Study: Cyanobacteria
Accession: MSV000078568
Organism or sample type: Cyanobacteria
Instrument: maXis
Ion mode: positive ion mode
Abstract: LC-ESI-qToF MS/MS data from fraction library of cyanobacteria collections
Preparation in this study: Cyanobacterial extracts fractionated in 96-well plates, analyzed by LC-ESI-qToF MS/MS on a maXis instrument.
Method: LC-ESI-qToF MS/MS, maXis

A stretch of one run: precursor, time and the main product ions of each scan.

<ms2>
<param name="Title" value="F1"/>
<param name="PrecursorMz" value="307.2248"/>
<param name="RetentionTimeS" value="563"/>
<mass>54.0015 137.0754 138.0535 143.0079 146.0177 149.0345 156.8834 166.0487 168.9944 207.0196 217.9003 222.0077 229.0746 230.0275 240.0166 241.1925 250.0002 265.1744 267.1567 282.0009 285.1751 290.0264 290.8966 295.1655 296.0072 305.1568 305.2238 307.2248</mass>
<intensity>5 5 5 5 4 6 5 5 4 4 4 8 4 5 4 4 5 5 4 5 4 4 5 4 4 63 5 100</intensity>
</ms2>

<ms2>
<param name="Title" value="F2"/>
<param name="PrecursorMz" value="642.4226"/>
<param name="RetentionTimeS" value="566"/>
<mass>55.8973 141.0913 217.0844 269.0942 283.1685 283.2628 301.2107 314.2783 321.1069 332.3015 337.2356 361.3009 378.9046 476.3436 506.2897 520.3400 548.0571 565.1906 593.1726 619.8026 625.2182 626.2283 639.4062 639.9355 640.4077 640.4542 640.5891 642.4214</mass>
<intensity>9 9 9 9 10 12 10 10 9 11 9 13 9 10 11 9 10 14 14 9 11 9 70 19 11 20 9 100</intensity>
</ms2>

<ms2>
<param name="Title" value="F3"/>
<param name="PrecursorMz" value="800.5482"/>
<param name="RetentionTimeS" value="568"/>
<mass>134.9979 153.0508 157.1104 171.0784 173.1307 191.0712 250.2521 255.0638 292.9677 316.2361 322.8819 328.1640 431.1976 441.2957 485.3688 494.3239 557.1898 557.4106 592.8456 599.3959 624.5176 625.5193 634.8867 642.9105 678.5441 719.4510 786.4545 800.5460</mass>
<intensity>7 7 8 8 8 8 8 8 8 8 10 8 11 15 10 8 10 8 8 8 29 18 10 8 7 7 10 100</intensity>
</ms2>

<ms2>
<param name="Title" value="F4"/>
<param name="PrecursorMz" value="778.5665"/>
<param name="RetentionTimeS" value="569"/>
<mass>164.1171 211.2073 249.2183 252.2679 264.2681 267.2425 282.2785 283.2838 300.2910 301.2905 302.1478 302.2723 326.2645 344.2602 362.9297 417.3194 442.2570 515.3991 548.5002 566.5212 567.5228 584.5251 585.5254 602.5334 603.5433 634.8771 761.5624 778.5660</mass>
<intensity>9 8 14 12 26 9 57 23 14 9 9 16 13 11 9 8 9 9 14 10 9 34 23 100 53 9 10 34</intensity>
</ms2>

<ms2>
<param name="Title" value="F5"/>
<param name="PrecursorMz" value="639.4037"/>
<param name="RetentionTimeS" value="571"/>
<mass>75.9337 125.1329 156.0893 192.1070 243.1345 257.0926 267.7997 280.0725 286.2211 293.1380 301.2108 315.2388 318.2567 343.1752 350.3166 358.2093 480.3745 480.7889 572.4654 573.3869 585.4835 597.3171 602.4813 614.6998 620.5021 636.4767 637.4584 639.4103</mass>
<intensity>12 9 13 10 10 12 13 11 10 12 10 10 9 12 11 9 9 11 11 10 10 10 15 9 14 10 10 100</intensity>
</ms2>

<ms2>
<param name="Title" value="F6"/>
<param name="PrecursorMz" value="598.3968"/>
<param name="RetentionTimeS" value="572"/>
<mass>133.0877 153.1641 226.9539 254.1366 284.2649 299.1419 323.1288 329.1960 332.9041 377.2176 380.2891 399.1190 427.2682 527.2500 529.3039 529.3864 529.8489 544.7635 587.8990 588.4147 590.5704 595.3768 595.9197 596.2719 596.3891 596.4125 596.4240 598.3987</mass>
<intensity>10 9 14 9 9 9 9 9 9 14 12 9 9 9 10 9 12 9 11 9 10 47 34 9 23 19 30 100</intensity>
</ms2>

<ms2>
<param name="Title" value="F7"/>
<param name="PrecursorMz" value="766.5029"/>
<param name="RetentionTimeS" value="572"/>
<mass>106.0926 165.0924 184.0686 187.0894 203.0528 247.2107 267.1162 288.9191 298.1273 302.2618 322.8820 344.1918 406.3080 426.3102 445.3174 460.1939 469.2723 471.2794 496.9249 537.2999 566.6965 577.2203 649.4827 702.8921 757.3322 763.4764 764.4807 766.5012</mass>
<intensity>11 11 9 10 11 10 9 10 9 10 10 12 10 11 9 9 13 12 9 37 11 9 9 11 10 16 10 100</intensity>
</ms2>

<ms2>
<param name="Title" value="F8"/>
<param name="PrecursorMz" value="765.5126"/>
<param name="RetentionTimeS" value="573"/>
<mass>136.1265 137.0616 158.9682 172.1136 201.1629 223.9558 226.9509 249.0919 253.2237 285.2415 305.1720 319.2447 341.2204 347.1910 348.2896 379.2382 453.3459 456.4446 466.3240 469.2795 469.3632 470.2834 499.2615 532.4361 537.3140 598.3929 721.2838 765.5113</mass>
<intensity>5 5 5 5 5 5 9 5 5 10 5 5 5 6 5 5 5 5 6 12 7 6 6 5 8 6 5 100</intensity>
</ms2>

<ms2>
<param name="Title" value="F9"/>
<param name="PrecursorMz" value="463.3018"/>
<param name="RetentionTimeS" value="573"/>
<mass>179.0331 200.1001 200.9850 268.1126 293.2472 293.2881 344.8328 362.1529 363.0056 401.3010 419.7404 420.2462 440.8434 447.3274 458.8118 460.2710 460.4930 461.1417 463.2991</mass>
<intensity>8 7 9 6 6 8 6 6 5 5 6 8 6 7 5 6 7 7 100</intensity>
</ms2>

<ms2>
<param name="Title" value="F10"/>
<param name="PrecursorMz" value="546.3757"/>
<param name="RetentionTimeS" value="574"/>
<mass>120.0778 124.0799 165.0541 207.0571 233.0775 236.1014 275.1120 308.2253 342.2469 353.0938 367.1620 377.1443 377.3453 417.1267 425.2549 464.3663 476.2267 479.1628 486.3614 487.3469 495.2362 530.3945 530.4724 538.4968 543.4244 544.3588 544.4515 546.3752</mass>
<intensity>4 7 5 5 5 6 5 4 5 5 6 5 4 5 4 4 5 5 15 5 5 5 5 4 5 4 4 100</intensity>
</ms2>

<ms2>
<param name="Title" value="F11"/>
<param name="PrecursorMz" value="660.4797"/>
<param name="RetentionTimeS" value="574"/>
<mass>144.0667 209.0407 234.0690 253.8832 294.9333 377.2757 388.8424 429.1875 458.8417 474.3392 498.1948 503.3388 509.1872 521.3615 525.2594 537.2321 540.2348 557.7541 597.4202 599.2624 600.2758 612.2797 627.2512 629.2430 642.4648 657.3627 658.4991 660.4811</mass>
<intensity>17 17 17 22 18 17 16 16 16 20 19 17 15 26 15 24 18 16 15 37 24 17 26 16 18 26 24 100</intensity>
</ms2>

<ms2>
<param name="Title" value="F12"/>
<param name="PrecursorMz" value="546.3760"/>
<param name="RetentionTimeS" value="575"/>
<mass>121.1094 168.8937 179.0597 183.0889 185.1183 191.1071 205.0743 247.2044 274.1786 292.2392 300.1583 342.0627 376.2480 414.2172 431.3135 432.3445 434.2459 443.3108 453.1933 475.2542 486.3565 487.3672 527.9998 529.8261 544.2527 544.3571 544.4036 546.3727</mass>
<intensity>10 9 7 7 8 9 7 7 7 8 8 7 6 7 8 12 8 6 8 8 20 16 8 7 8 11 9 100</intensity>
</ms2>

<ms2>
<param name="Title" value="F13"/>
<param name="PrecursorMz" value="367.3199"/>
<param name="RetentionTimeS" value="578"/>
<mass>133.1033 135.1205 139.0750 139.1501 142.0836 146.1009 173.1359 173.1595 191.0987 213.8853 227.1809 235.2457 279.1440 301.0691 321.2710 327.3392 329.0912 338.2891 365.1047 365.1851 365.2632 367.3199</mass>
<intensity>7 8 7 6 6 7 6 6 7 8 8 6 8 7 8 9 6 6 4 6 10 100</intensity>
</ms2>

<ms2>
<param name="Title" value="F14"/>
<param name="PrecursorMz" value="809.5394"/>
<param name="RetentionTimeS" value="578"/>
<mass>115.0371 142.1239 147.1189 149.1293 158.9644 184.0771 228.1028 266.9632 294.2806 299.1487 359.8724 410.2932 419.1246 480.5469 481.5481 484.4309 497.3092 498.3077 507.8987 553.2943 676.4695 721.5197 743.3322 754.1859 804.5912 805.5421 807.5183 809.5359</mass>
<intensity>7 8 8 9 8 7 7 7 7 7 7 7 10 14 8 7 15 9 7 9 7 7 7 7 8 9 23 100</intensity>
</ms2>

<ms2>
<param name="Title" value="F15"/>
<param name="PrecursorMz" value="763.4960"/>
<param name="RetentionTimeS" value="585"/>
<mass>90.9938 177.1182 184.0665 189.0930 200.0297 201.1318 216.9262 226.9491 265.9530 317.2056 362.9259 419.1575 469.2816 479.3066 487.2959 502.2989 535.2805 537.2921 540.1931 588.3623 591.3204 693.8774 723.9213 724.4943 739.7123 760.4510 761.4333 763.4956</mass>
<intensity>8 8 9 8 8 11 7 13 8 13 11 8 16 7 7 7 21 10 8 7 9 8 8 8 7 10 12 100</intensity>
</ms2>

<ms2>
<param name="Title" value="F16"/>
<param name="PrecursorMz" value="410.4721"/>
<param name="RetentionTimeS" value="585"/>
<mass>156.1068 186.2384 194.1261 205.0885 231.0854 244.2936 250.0791 268.0115 277.9185 293.1893 321.2641 345.2025 345.2320 351.2967 352.2939 376.7308 379.1684 408.3205 410.4719</mass>
<intensity>7 10 11 8 8 7 7 7 7 8 10 9 6 7 9 7 7 8 100</intensity>
</ms2>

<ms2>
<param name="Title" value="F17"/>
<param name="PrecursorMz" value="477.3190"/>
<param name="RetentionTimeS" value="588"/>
<mass>95.0900 125.0972 140.0719 153.0529 177.1181 203.0641 217.0932 228.2772 262.9397 301.9711 310.1953 322.2421 355.2209 365.1889 383.4275 385.4567 393.2323 408.8996 410.1240 417.3134 441.7671 446.8011 460.1554 474.2759 474.3548 475.2820 475.3624 477.3178</mass>
<intensity>5 3 5 5 4 3 4 4 5 3 4 4 6 3 4 3 4 4 3 6 5 5 5 4 7 4 4 100</intensity>
</ms2>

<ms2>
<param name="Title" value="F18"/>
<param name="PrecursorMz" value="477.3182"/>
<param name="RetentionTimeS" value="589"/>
<mass>155.0715 175.1582 181.1215 221.1380 225.0471 235.0686 242.9204 256.3240 272.9538 276.1129 340.2613 353.0785 374.2507 386.2346 398.7849 403.7927 431.2636 441.2527 445.3626 446.2501 459.2763 459.3232 461.3301 474.1871 474.8158 475.0916 475.3431 477.3185</mass>
<intensity>4 4 3 4 4 4 4 4 4 3 4 3 3 3 3 4 3 4 4 3 6 4 4 3 4 4 3 100</intensity>
</ms2>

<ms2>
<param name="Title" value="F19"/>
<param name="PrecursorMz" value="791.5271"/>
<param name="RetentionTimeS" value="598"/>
<mass>173.1282 175.1004 179.0837 226.9491 249.0982 298.9803 313.1787 313.2734 334.9445 354.1080 373.1814 447.8454 458.9440 467.2012 497.3060 523.3046 529.1805 535.2816 566.2372 570.4695 589.1688 623.3509 727.4694 757.1025 782.3803 782.4527 789.5000 791.5285</mass>
<intensity>7 8 8 12 8 9 7 8 8 7 8 7 7 7 16 7 8 17 8 8 7 7 8 7 9 9 9 100</intensity>
</ms2>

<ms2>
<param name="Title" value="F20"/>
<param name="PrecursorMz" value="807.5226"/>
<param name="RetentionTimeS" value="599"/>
<mass>216.1883 220.1775 226.9533 262.2660 333.1971 373.1114 394.3048 404.9215 413.2655 414.2698 452.3128 497.3047 498.3066 569.3394 639.4181 640.4409 681.4144 682.4136 721.4518 733.4771 761.4821 762.4803 763.4831 789.5137 790.5095 805.4445 805.4866 807.5216</mass>
<intensity>4 3 5 3 5 5 4 3 6 8 4 16 5 5 4 4 21 10 10 5 25 13 5 5 5 4 4 100</intensity>
</ms2>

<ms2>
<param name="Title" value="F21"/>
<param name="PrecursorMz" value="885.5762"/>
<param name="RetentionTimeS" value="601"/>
<mass>226.9475 301.1437 410.4695 413.2657 414.2683 415.2695 495.2990 496.3046 497.3081 885.5860</mass>
<intensity>5 6 3 42 12 4 100 40 6 7</intensity>
</ms2>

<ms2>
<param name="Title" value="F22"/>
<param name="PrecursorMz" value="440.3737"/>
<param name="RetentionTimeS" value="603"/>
<mass>66.8930 135.1111 148.0962 149.1244 158.9618 171.1226 322.3098 345.0061 348.3339 361.3348 366.3354 380.3501 380.4208 381.3539 382.3499 387.8281 398.3620 399.3636 401.3507 406.2235 408.3469 409.3475 410.3491 436.1959 437.2358 438.2378 438.4876 440.3723</mass>
<intensity>3 4 22 3 4 4 3 3 7 3 25 100 4 36 3 4 14 5 7 7 28 5 3 3 12 5 4 65</intensity>
</ms2>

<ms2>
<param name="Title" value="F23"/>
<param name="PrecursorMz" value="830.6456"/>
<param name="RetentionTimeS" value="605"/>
<mass>158.9632 216.9202 226.9468 242.9452 253.0494 284.2983 309.0782 332.9366 345.1985 402.3340 433.2249 462.2882 462.3547 463.3609 464.3609 465.3614 478.1610 504.1737 552.1182 561.3929 592.7680 651.5535 675.3129 735.0801 771.4977 813.4756 828.2702 829.0379</mass>
<intensity>8 10 16 8 8 8 8 8 9 8 9 10 100 32 24 9 10 9 8 8 9 9 9 10 9 9 11 9</intensity>
</ms2>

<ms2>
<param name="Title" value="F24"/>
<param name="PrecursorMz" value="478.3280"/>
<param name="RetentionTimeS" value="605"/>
<mass>133.0831 137.0801 143.9926 157.0905 163.0097 182.0736 184.1203 193.0433 209.0348 282.8438 307.1846 326.8061 337.2356 338.8493 340.8710 391.2850 393.8047 399.2739 413.2859 413.3223 441.3195 454.1935 459.2815 474.8201 476.3262 476.3928</mass>
<intensity>67 58 65 68 70 77 62 68 56 56 64 55 71 77 68 70 82 53 80 71 64 74 100 62 64 70</intensity>
</ms2>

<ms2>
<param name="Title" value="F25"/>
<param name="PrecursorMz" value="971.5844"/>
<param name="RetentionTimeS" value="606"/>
<mass>158.9638 180.0865 226.9502 301.1789 371.2192 443.2438 456.8527 566.8810 663.3418 677.3857 678.4069 695.3717 703.4147 734.4349 751.4445 768.4253 838.8459 897.5171 915.5191 923.5651 924.1747 927.0206 938.5877 939.5879 940.5920 953.5831 969.4677 971.5842</mass>
<intensity>7 7 14 8 10 10 7 8 8 11 9 9 12 9 11 10 12 7 8 11 8 7 54 50 19 11 7 100</intensity>
</ms2>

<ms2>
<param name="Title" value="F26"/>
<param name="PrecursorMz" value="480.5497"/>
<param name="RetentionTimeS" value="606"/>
<mass>155.1013 162.9971 174.9371 176.1025 196.2476 210.0980 226.9485 229.0417 242.2881 254.2476 307.2231 331.3082 357.4000 371.2882 381.6915 386.3639 395.1212 413.2753 425.2629 453.2356 477.2362 477.7783 478.2656 478.3135 480.5495</mass>
<intensity>11 9 7 7 8 7 7 9 6 7 6 9 6 7 8 7 7 5 9 8 9 7 10 19 100</intensity>
</ms2>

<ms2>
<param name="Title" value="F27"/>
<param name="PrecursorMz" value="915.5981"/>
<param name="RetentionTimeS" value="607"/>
<mass>204.1035 204.9574 226.9523 228.9603 259.1659 260.1689 265.1616 293.8848 301.0071 301.1832 306.8968 309.9817 323.1574 376.0356 424.8977 477.3607 481.3521 545.9348 602.3622 624.2802 629.4575 630.2717 639.4384 739.7500 809.3293 847.4946 869.5490 913.5941</mass>
<intensity>17 15 28 19 100 28 18 16 16 15 15 17 16 16 16 20 17 15 17 15 15 15 16 15 17 17 16 15</intensity>
</ms2>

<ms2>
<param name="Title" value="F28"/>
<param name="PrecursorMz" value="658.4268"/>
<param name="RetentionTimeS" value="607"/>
<mass>133.1037 134.0722 138.0301 158.9694 164.9288 219.1507 226.9530 228.1329 229.1366 246.1466 247.1583 256.1354 274.1454 275.1427 292.1515 301.9504 310.1690 426.2696 446.2796 524.6072 525.2958 539.3871 546.3043 547.2953 598.4060 640.9188 656.4429 658.4289</mass>
<intensity>11 8 12 9 10 11 9 32 8 13 11 8 14 8 20 9 9 9 9 10 9 12 11 9 20 10 21 100</intensity>
</ms2>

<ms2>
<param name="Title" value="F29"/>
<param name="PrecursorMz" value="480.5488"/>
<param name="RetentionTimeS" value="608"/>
<mass>189.0244 197.0737 205.0086 228.2742 246.9416 254.2793 256.3050 302.8191 306.8290 306.8813 331.2547 333.1764 333.2091 341.1504 344.1787 434.2945 476.4348 478.2394 478.2699 478.3136 480.5490</mass>
<intensity>8 8 8 12 6 6 8 7 8 6 7 7 9 7 6 7 6 9 6 6 100</intensity>
</ms2>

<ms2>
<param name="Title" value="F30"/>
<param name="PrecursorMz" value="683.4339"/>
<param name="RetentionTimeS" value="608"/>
<mass>158.9597 165.0898 167.0159 194.1097 204.1831 226.9484 242.1641 252.8785 279.0974 345.9311 359.1931 363.3126 392.1792 408.2157 450.1688 481.2778 547.2747 561.2751 569.0108 613.3464 620.4866 649.3861 667.5156 680.9467 681.3407 681.4021 681.4985 683.4337</mass>
<intensity>9 9 8 8 8 14 8 11 8 8 8 8 9 8 8 8 8 8 9 10 8 9 7 8 8 12 10 100</intensity>
</ms2>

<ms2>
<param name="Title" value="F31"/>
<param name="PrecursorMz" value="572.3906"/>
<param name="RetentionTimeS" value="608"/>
<mass>118.0645 162.0988 174.1226 175.1160 202.1172 233.1715 249.1545 250.1556 266.1371 288.1215 289.1241 310.1533 317.2810 318.1842 348.1475 371.2306 377.1788 400.2415 404.2405 454.5420 460.2613 482.7591 508.1454 513.4126 569.3149 570.3222 570.4195 572.3879</mass>
<intensity>6 7 7 6 16 7 7 7 7 6 7 7 7 8 12 6 7 38 9 6 10 8 6 7 46 27 8 100</intensity>
</ms2>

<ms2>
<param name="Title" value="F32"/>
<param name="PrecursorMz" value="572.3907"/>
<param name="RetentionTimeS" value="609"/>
<mass>103.0559 163.0706 174.1240 175.1111 202.1227 221.1157 248.1273 249.1365 266.1475 288.1197 298.6874 317.1694 346.2493 348.1332 367.1501 400.2463 401.2473 433.3035 460.2628 461.2728 512.3712 527.9947 540.5024 569.3150 569.4093 570.2679 570.3204 572.3909</mass>
<intensity>2 2 3 3 11 2 11 3 3 5 3 3 3 4 3 8 3 2 4 3 5 3 3 10 3 3 8 100</intensity>
</ms2>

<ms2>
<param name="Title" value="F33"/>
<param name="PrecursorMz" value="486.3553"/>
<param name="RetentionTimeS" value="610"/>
<mass>111.0485 133.0854 158.9644 181.9582 190.0821 197.9800 206.8994 215.9803 231.1337 243.1283 255.2959 262.1013 266.1217 348.3191 374.2344 405.3577 411.7256 417.2606 417.3297 417.3744 444.4106 449.3331 453.2990 483.3073 483.3655 484.2968 484.3499 486.3546</mass>
<intensity>4 5 4 4 3 4 4 3 3 4 4 3 3 3 5 3 4 4 3 4 4 3 4 4 5 4 6 100</intensity>
</ms2>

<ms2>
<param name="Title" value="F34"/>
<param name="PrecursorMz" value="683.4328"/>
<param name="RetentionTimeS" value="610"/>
<mass>158.9619 226.9550 280.2024 285.7365 292.1881 315.1752 320.8574 321.8635 373.2081 454.2996 478.3308 487.2253 513.3450 520.5035 533.2512 565.4178 566.2899 568.3131 569.4999 593.3061 594.3181 611.1964 621.3049 680.3962 681.3283 681.4128 681.5024 683.4349</mass>
<intensity>7 14 7 7 6 6 9 8 7 7 7 7 6 6 7 6 8 6 6 7 14 7 7 6 21 10 10 100</intensity>
</ms2>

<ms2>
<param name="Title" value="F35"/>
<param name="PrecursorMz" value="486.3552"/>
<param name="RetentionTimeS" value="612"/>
<mass>137.1198 162.8955 216.9338 232.7980 249.1798 257.1310 262.1003 274.1423 286.1505 287.1446 311.9331 319.1385 349.1816 351.3047 374.2296 382.3490 396.2337 401.9352 450.2281 453.2879 463.4617 464.8038 469.3847 479.7424 483.2646 483.3552 484.2936 486.3548</mass>
<intensity>2 2 3 2 2 2 2 2 2 2 2 2 2 2 3 2 2 2 2 2 2 2 2 2 6 2 2 100</intensity>
</ms2>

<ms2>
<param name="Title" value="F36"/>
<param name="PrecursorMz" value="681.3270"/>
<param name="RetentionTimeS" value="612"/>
<mass>133.0809 158.9720 174.9345 209.1184 217.1138 226.9503 362.9221 378.2853 385.1053 403.1113 414.2254 461.9248 494.2622 522.2291 562.2141 565.2727 567.2938 581.3112 583.7562 594.3195 610.4048 613.3411 623.4253 678.4636 679.4349 679.4802 679.5974 681.3304</mass>
<intensity>21 23 26 32 22 30 26 22 24 20 20 21 20 20 21 22 20 20 21 52 20 22 20 31 21 39 20 100</intensity>
</ms2>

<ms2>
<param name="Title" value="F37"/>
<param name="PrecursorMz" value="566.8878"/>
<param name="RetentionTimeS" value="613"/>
<mass>125.1172 133.0830 226.9496 231.1790 266.9794 283.2254 294.9355 337.2391 347.1313 362.9235 363.9222 366.3078 378.2694 430.9102 434.4145 434.8377 455.2968 463.1742 489.3141 491.4428 492.3521 498.9052 500.9077 532.7983 549.4976 563.3325 563.4535 565.3372</mass>
<intensity>17 32 100 18 17 17 31 21 19 79 27 18 18 93 16 15 18 15 15 15 17 31 15 18 15 19 18 33</intensity>
</ms2>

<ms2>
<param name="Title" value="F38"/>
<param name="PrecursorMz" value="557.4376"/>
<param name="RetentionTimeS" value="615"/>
<mass>135.1134 162.9080 179.0356 223.1432 236.2326 239.8806 241.0627 267.1127 271.2269 283.2053 338.8602 352.8931 384.2149 403.0047 410.8980 419.2874 423.2334 423.9297 451.3390 488.7595 493.6689 524.2878 554.4164 554.8513 555.2228 555.2603 555.7997 557.4376</mass>
<intensity>7 8 10 9 9 8 8 9 7 8 8 11 7 8 7 8 8 8 9 10 8 7 8 12 8 8 9 100</intensity>
</ms2>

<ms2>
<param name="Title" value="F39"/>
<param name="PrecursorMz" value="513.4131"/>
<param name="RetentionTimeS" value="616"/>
<mass>167.0931 173.0862 226.9512 245.1123 254.2826 270.3167 273.1842 292.7975 306.8932 307.1638 320.8682 346.2978 384.2777 413.2982 447.1042 493.4306 510.3419 510.5575 510.8500 511.2820 511.3604 511.4440 511.5717 511.8537 513.4115</mass>
<intensity>6 8 10 5 8 5 6 7 18 8 7 6 6 6 6 6 7 12 22 6 11 9 7 7 100</intensity>
</ms2>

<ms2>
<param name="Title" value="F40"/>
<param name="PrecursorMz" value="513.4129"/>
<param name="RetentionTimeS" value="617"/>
<mass>128.9509 172.0431 218.0680 226.9544 274.7986 287.1514 308.8860 310.8234 310.9146 319.2198 347.1577 369.2664 377.7437 395.2559 398.8887 446.0992 448.9370 453.7957 464.3878 471.3433 493.5680 510.8008 511.2429 511.2795 511.3577 511.5625 511.8179 513.4124</mass>
<intensity>7 6 6 19 6 7 6 5 6 5 5 5 5 7 5 5 6 11 5 5 6 5 8 6 11 8 7 100</intensity>
</ms2>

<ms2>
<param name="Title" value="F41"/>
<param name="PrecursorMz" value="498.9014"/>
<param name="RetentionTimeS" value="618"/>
<mass>112.0471 156.1143 156.9859 158.9669 160.0806 162.9413 182.8938 183.0607 184.8866 187.0378 213.1555 226.9519 227.9497 283.1755 294.9456 320.8648 321.8888 333.1658 362.9273 365.0942 371.7028 431.1360 463.7790 476.9350 496.2466 496.5588 497.2445 497.3157</mass>
<intensity>9 11 12 14 10 8 11 12 9 8 8 100 16 10 19 10 9 8 16 9 10 8 12 9 8 8 7 9</intensity>
</ms2>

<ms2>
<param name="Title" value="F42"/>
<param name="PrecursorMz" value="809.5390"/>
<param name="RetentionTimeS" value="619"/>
<mass>153.1493 185.0418 226.9486 247.1387 247.2013 265.9703 313.1997 315.1082 335.2177 358.1793 376.2596 378.2736 385.1873 429.1833 430.9126 497.3091 498.8909 499.3126 519.4144 569.3230 570.3381 693.4546 712.4368 721.4525 722.4529 748.0880 791.5300 809.5367</mass>
<intensity>12 25 20 10 10 16 12 18 10 11 11 11 11 14 16 36 16 14 12 24 12 17 19 26 30 12 10 100</intensity>
</ms2>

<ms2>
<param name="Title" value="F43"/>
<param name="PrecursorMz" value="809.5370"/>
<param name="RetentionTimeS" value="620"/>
<mass>181.1617 200.9533 201.0371 226.9506 301.0879 349.1665 362.9371 373.1075 378.2657 425.2124 443.1801 497.3065 498.3106 525.2593 537.9471 569.3292 583.3489 625.3862 639.4070 641.4049 655.4099 680.4485 721.4484 722.4501 723.4606 791.5193 807.5374 809.5372</mass>
<intensity>6 9 9 8 7 6 8 8 7 7 6 9 14 6 6 8 7 11 6 7 10 9 26 8 7 11 6 100</intensity>
</ms2>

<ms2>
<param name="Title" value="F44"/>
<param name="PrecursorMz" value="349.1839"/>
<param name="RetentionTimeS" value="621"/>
<mass>133.0831 192.9383 227.1600 263.1528 269.1530 272.0964 284.8087 309.2042 313.1574 332.2072 333.2527 347.1686 347.2557 349.1826</mass>
<intensity>8 7 8 7 7 7 6 5 9 6 5 5 5 100</intensity>
</ms2>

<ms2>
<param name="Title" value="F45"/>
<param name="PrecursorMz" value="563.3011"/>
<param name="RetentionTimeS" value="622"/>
<mass>158.9670 226.9500 294.9450 362.9224 393.2208 427.2744 430.9150 433.2068 433.2378 434.2464 435.2549 436.2607 441.2782 447.2159 448.2224 461.2343 462.2431 507.2758 517.2618 529.3876 534.2645 535.3017 536.2748 536.3145 560.3839 561.2847 561.3987 563.3011</mass>
<intensity>2 8 2 9 2 2 3 2 3 5 8 4 2 5 2 3 4 6 2 2 5 10 5 5 2 8 4 100</intensity>
</ms2>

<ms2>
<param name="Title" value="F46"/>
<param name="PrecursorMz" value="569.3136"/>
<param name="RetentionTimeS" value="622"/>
<mass>90.9765 135.0049 163.9361 202.0559 203.1267 226.9519 265.9564 274.1556 362.9270 429.9590 430.9149 439.2654 450.2114 466.2553 478.5489 482.2523 493.2982 498.9014 501.3895 504.8269 538.2825 539.4996 540.7624 566.3087 567.2956 567.3341 567.6216 569.3136</mass>
<intensity>8 8 9 7 7 65 8 12 20 11 11 8 7 8 8 8 8 9 14 8 8 8 11 21 12 7 8 100</intensity>
</ms2>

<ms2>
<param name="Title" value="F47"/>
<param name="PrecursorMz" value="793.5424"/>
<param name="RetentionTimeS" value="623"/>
<mass>91.0372 158.9655 185.0397 226.9537 255.2196 266.0210 285.1950 313.2728 331.9678 362.9370 385.1442 421.1766 466.2635 497.3073 498.3058 498.8965 515.3535 520.8940 533.2719 537.3137 538.3090 592.8132 660.8067 727.4672 728.4528 729.4651 791.5341 793.5438</mass>
<intensity>10 8 18 18 8 8 9 14 8 9 9 9 10 28 13 8 10 8 8 14 10 17 8 15 13 10 8 100</intensity>
</ms2>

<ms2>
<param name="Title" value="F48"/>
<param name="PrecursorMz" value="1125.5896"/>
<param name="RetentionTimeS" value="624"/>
<mass>226.9511 320.8609 336.9397 349.1776 411.9437 437.1568 439.1565 498.8965 562.2978 563.3008 564.3046 565.3125 566.2930 566.3458 567.8008 578.2773 585.2820 586.2803 621.4487 650.7765 667.0066 677.4610 686.8436 734.8104 779.3765 1058.2329 1060.6989 1080.5629</mass>
<intensity>18 3 4 4 4 4 4 4 19 100 49 13 4 7 4 3 5 5 3 4 4 4 4 4 4 4 4 4</intensity>
</ms2>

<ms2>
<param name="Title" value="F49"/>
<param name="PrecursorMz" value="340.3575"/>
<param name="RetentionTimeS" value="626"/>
<mass>107.9662 165.8578 190.9049 202.8656 235.1144 248.7368 263.1204 272.9735 286.3018 291.8819 302.2824 335.0535 338.1426 338.2195 338.2517 340.3584</mass>
<intensity>3 3 3 3 4 4 3 3 3 3 4 4 3 3 3 100</intensity>
</ms2>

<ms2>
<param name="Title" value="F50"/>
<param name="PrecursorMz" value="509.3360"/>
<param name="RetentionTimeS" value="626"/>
<mass>130.0242 139.0702 164.0685 184.8935 190.8704 205.0143 226.9523 230.9253 264.9379 279.1945 280.1978 306.8943 309.1236 327.1948 371.1730 378.2424 419.2264 441.3004 453.7811 455.8279 470.9379 480.5183 492.5377 506.7824 507.2035 507.3259 507.8000 509.3340</mass>
<intensity>7 5 5 5 5 6 8 5 6 4 5 5 4 4 4 5 5 8 8 4 5 4 5 6 5 30 20 100</intensity>
</ms2>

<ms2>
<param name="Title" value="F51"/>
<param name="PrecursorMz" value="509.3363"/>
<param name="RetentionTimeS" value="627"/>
<mass>130.0196 159.0445 177.1126 184.1148 185.0774 225.1826 231.8723 254.1521 273.1805 279.1894 280.1921 284.3249 287.1441 290.7912 324.8945 377.0895 406.9496 421.2252 423.1554 441.2593 441.2998 442.2998 477.7689 492.4710 507.1942 507.3250 507.8087 509.3361</mass>
<intensity>3 3 3 3 3 3 3 3 3 4 4 3 4 3 3 2 3 3 3 3 7 6 3 3 3 33 3 100</intensity>
</ms2>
